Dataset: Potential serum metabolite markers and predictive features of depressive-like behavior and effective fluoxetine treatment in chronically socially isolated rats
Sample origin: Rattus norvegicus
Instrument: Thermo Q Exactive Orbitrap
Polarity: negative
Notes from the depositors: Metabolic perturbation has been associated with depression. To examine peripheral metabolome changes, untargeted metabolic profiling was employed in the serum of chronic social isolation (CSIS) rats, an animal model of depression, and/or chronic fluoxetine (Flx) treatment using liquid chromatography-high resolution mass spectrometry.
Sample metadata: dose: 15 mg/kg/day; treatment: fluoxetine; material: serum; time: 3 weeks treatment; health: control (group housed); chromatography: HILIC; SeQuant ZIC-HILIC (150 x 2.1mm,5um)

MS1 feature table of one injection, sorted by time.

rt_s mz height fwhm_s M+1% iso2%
904 302.9295 7.6e3 43 - -
904 168.8372 7.4e3 26 - -
907 146.9671 4.5e5 98 - -
907 195.0894 1.1e5 13 - -
907 203.0055 7.4e4 66 13 16
907 157.0002 5.9e4 59 21 16
907 274.1408 4.9e4 23 - -
907 112.9829 1.3e4 49 - -
907 164.8919 1.1e4 115 - -
907 95.0257 9.0e3 82 - -
907 208.9615 8.5e3 72 - -
907 359.0445 7.9e3 52 - -
907 219.9954 6.9e3 49 - -
911 89.0039 3.9e4 26 - -
911 197.0229 1.7e4 79 - -
911 217.0302 1.7e4 88 - -
911 197.9638 1.5e4 56 - -
911 112.0167 1.5e4 207 - -
911 157.0879 9.4e3 178 - -
911 126.9063 9.2e3 111 - -
911 158.9728 8.9e3 46 - -
914 159.9803 1.6e5 59 15 5
914 130.9848 1.6e5 56 15 15
914 71.0139 1.2e5 43 - -
914 217.1197 7.2e4 13 - -
914 119.9483 6.3e4 98 - -
914 242.0521 4.1e4 115 - -
914 223.1091 3.6e4 16 - -
914 172.9950 3.4e4 52 - -
914 286.1043 1.6e4 13 - -
914 304.9088 1.1e4 66 - -
914 154.9973 8.9e3 62 - -
914 63.9925 8.4e3 131 - -
914 173.1191 7.3e3 108 - -
917 129.0570 3.8e5 39 - -
917 214.1315 7.4e4 16 - -
917 315.1673 7.0e4 16 - -
917 221.0606 6.2e4 16 - -
917 315.0184 2.1e4 66 - -
917 94.0054 1.4e4 49 - -
917 228.9637 6.9e3 62 - -
921 247.0309 9.4e4 16 - -
921 239.0169 7.5e4 13 - -
921 283.1047 6.4e4 16 - -
921 146.9842 5.9e4 105 - -
921 254.1124 5.0e4 10 - -
921 243.0236 4.8e4 13 - -
921 194.1396 4.0e4 10 - -
921 171.9873 1.3e4 95 - -
921 240.9469 1.1e4 135 - -
921 269.0128 9.9e3 20 - -
921 176.0572 8.4e3 92 - -
921 204.0484 7.9e3 26 - -
921 165.0314 7.6e3 43 - -
921 185.0827 6.9e3 53 - -
924 174.0028 4.4e5 105 4 -
924 92.9286 2.3e4 111 - -
924 94.9258 1.6e4 105 - -
924 177.0129 8.4e3 85 - -
924 187.1347 7.5e3 46 - -
924 146.0372 7.1e3 43 - -
924 196.0550 6.8e3 26 - -
927 146.9398 2.0e5 56 - -
927 187.1207 8.1e4 13 - -
927 89.0164 4.8e4 13 - -
927 121.9454 2.0e4 95 - -
927 148.9508 2.0e4 56 - -
927 131.0838 1.9e4 26 - -
927 122.0737 1.5e4 26 - -
927 265.1477 1.2e4 105 - -
927 166.0631 1.1e4 30 - -
927 112.0417 1.1e4 72 - -
927 232.9756 9.7e3 39 - -
927 207.9191 9.5e3 43 - -
927 154.0522 7.1e3 49 - -
927 120.0581 7.0e3 43 - -
930 101.0254 3.4e5 36 - -
930 132.8691 3.4e5 46 - -
930 126.9372 3.2e5 43 - -
930 257.1257 4.5e4 13 - -
930 286.1884 4.0e4 13 - -
930 144.9605 3.6e4 66 - -
930 180.9183 2.6e4 39 - -
930 256.9369 7.2e3 56 - -
934 160.8430 2.0e5 23 - -
934 89.0344 5.1e4 36 - -
934 160.8979 2.6e4 138 - -
934 123.0214 8.4e3 23 - -
934 122.0342 7.8e3 46 - -
934 215.0104 7.7e3 118 - -
934 180.8796 7.4e3 36 - -
934 128.0729 6.8e3 46 - -
937 89.0156 4.8e4 53 - -
937 284.1615 3.4e4 30 - -
940 75.0091 3.1e5 20 - -
940 244.1303 1.0e5 16 - -
940 302.1469 9.6e4 17 - -
940 180.9005 1.6e4 69 - -
940 266.1122 1.2e4 16 - -
940 234.9549 9.6e3 69 - -
944 218.9826 1.0e4 76 - -
944 176.8442 1.0e4 49 - -
944 98.9079 7.3e3 30 - -
944 136.9110 6.9e3 49 - -
947 186.1256 2.1e5 17 - -
947 172.1101 1.7e5 13 - -
947 187.1208 1.6e5 26 7 -
947 178.9212 8.9e4 66 - -
947 145.0994 7.0e4 13 - -
947 89.0022 6.8e4 13 - -
947 126.8823 5.9e4 39 - -
947 214.8977 4.1e4 36 - -
947 128.8793 3.8e4 39 - -
947 170.8718 3.8e4 39 - -
947 172.8686 2.9e4 39 - -
947 162.8950 2.7e4 138 - -
947 216.8945 2.4e4 33 - -
947 241.9164 1.9e4 20 - -
947 164.9359 1.6e4 13 - -
947 232.9227 1.5e4 16 - -
947 130.9587 1.2e4 23 - -
950 189.8589 4.2e5 13 - -
950 98.9568 1.4e5 16 - -
950 159.8797 1.4e5 13 - -
950 141.8692 1.1e5 13 - -
950 158.8478 9.7e4 13 - -
950 161.8768 9.2e4 13 - -
950 214.8806 7.0e4 10 - -
950 216.9098 6.8e4 10 - -
950 143.8663 6.3e4 13 - -
950 201.1252 5.7e4 13 - -
950 191.8559 5.7e4 13 - -
950 166.8341 5.4e4 13 - -
950 183.8491 4.5e4 13 - -
950 129.0207 4.2e4 211 - -
950 185.8665 3.6e4 10 - -
950 185.8461 3.3e4 13 - -
950 170.8342 3.3e4 13 - -
950 126.0322 2.9e4 530 - -
950 196.8855 2.6e4 16 - -
950 297.1202 2.4e4 10 - -
950 98.9651 2.2e4 13 - -
950 97.9604 2.2e4 10 - -
950 260.8729 2.1e4 10 - -
950 186.9303 2.1e4 26 - -
950 168.8372 2.0e4 23 - -
950 152.8962 2.0e4 13 - -
950 172.8310 1.8e4 13 - -
950 122.8955 1.7e4 10 - -
950 125.8744 1.5e4 20 - -
950 154.9198 1.3e4 16 - -
950 191.9293 1.1e4 59 - -
950 72.0172 9.8e3 46 - -
950 139.0161 9.7e3 56 - -
950 240.9112 9.7e3 56 - -
950 132.8717 8.0e3 36 - -
954 75.0090 3.7e5 20 - -
954 203.1045 4.3e4 13 - -
954 208.9743 2.1e4 16 - -
954 181.9386 1.6e4 13 - -
954 254.9171 1.4e4 16 - -
954 94.9815 1.0e4 89 - -
954 122.8997 9.1e3 131 - -
954 224.0415 7.4e3 85 - -
957 118.9054 1.7e5 148 - -
957 274.1408 1.3e5 13 - -
960 235.9264 1.8e5 26 - -
960 207.9318 2.9e4 26 - -
960 233.9305 2.0e4 36 - -
960 232.9317 1.8e4 36 - -
963 231.9319 2.1e5 49 - -
963 187.9425 2.8e4 46 - -
963 108.0467 1.2e4 118 - -
963 341.9989 8.8e3 16 - -
967 89.0475 8.1e4 23 - -
967 154.1135 4.8e4 13 - -
967 222.0376 2.4e4 16 - -
967 154.0146 1.7e4 20 - -
967 89.0437 1.5e4 39 - -
967 116.0447 7.1e3 23 - -
970 331.1135 4.2e5 13 12 -
970 129.0570 4.0e5 82 - -
970 162.0710 3.6e5 13 - -
970 222.0500 3.1e5 20 9 -
970 318.1427 2.8e5 13 - -
970 135.0311 2.2e5 23 5 23
970 137.0368 2.2e5 10 - -
970 217.0581 2.0e5 16 6 -
970 340.1245 1.4e5 13 - -
970 118.0816 1.4e5 13 - -
970 118.0425 1.4e5 13 - -
970 162.0772 1.4e5 13 - -
970 253.9871 1.2e5 16 - -
970 136.0528 1.1e5 10 - -
970 133.0154 8.8e4 16 - -
970 93.0466 8.8e4 13 - -
970 89.0029 8.2e4 49 - -
970 147.0311 7.9e4 16 - -
970 231.0611 6.8e4 13 - -
970 145.0517 6.3e4 39 - -
